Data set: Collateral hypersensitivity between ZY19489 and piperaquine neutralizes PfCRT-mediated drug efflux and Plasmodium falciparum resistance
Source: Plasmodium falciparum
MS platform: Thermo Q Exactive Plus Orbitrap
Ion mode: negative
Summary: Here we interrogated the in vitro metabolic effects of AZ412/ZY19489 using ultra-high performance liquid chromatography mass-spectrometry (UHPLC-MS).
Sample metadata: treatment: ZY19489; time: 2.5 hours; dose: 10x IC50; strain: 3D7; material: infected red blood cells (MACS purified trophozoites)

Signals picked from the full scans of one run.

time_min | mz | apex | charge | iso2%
22.06 | 299.260 | 1.3e5 | - | -
22.06 | 373.309 | 1.1e5 | - | -
22.06 | 812.539 | 7.2e4 | - | -
22.08 | 455.424 | 2.6e5 | 1 | -
22.08 | 413.340 | 2.1e5 | - | -
22.08 | 482.398 | 1.7e5 | 1 | -
22.08 | 458.354 | 8.4e4 | - | -
22.08 | 529.343 | 6.4e4 | - | -
22.09 | 365.269 | 1.5e5 | 1 | -
22.09 | 570.524 | 7.2e4 | - | -
22.09 | 329.192 | 7.1e4 | - | -
22.09 | 376.264 | 6.7e4 | - | -
22.10 | 411.325 | 3.3e5 | 1 | -
22.10 | 354.267 | 1.7e5 | 1 | -
22.10 | 344.287 | 1.6e5 | 1 | 94
22.10 | 379.254 | 1.2e5 | - | -
22.11 | 395.249 | 2.0e5 | 1 | -
22.11 | 343.267 | 1.8e5 | 1 | -
22.11 | 401.304 | 1.4e5 | 1 | -
22.11 | 556.472 | 1.1e5 | 1 | -
22.11 | 477.336 | 7.2e4 | - | -
22.11 | 517.441 | 6.3e4 | - | -
22.12 | 447.338 | 5.9e5 | 1 | 27
22.12 | 414.288 | 2.5e5 | 1 | -
22.12 | 321.245 | 7.1e4 | - | -
22.12 | 363.253 | 6.1e4 | - | -
22.13 | 389.291 | 1.1e5 | - | -
22.14 | 365.282 | 7.9e4 | - | -
22.15 | 431.343 | 2.1e5 | 1 | 29
22.15 | 297.245 | 2.0e5 | 1 | -
22.15 | 339.303 | 1.3e5 | 1 | -
22.15 | 508.403 | 6.8e4 | - | -
22.16 | 444.346 | 1.5e5 | 1 | -
22.16 | 433.358 | 1.1e5 | 1 | 22
22.17 | 457.403 | 6.2e5 | 1 | 4
22.17 | 483.382 | 5.4e5 | 1 | 5
22.17 | 395.366 | 5.3e5 | 1 | -
22.17 | 497.398 | 2.2e5 | 1 | -
22.17 | 466.367 | 1.5e5 | 1 | -
22.17 | 571.446 | 9.9e4 | - | -
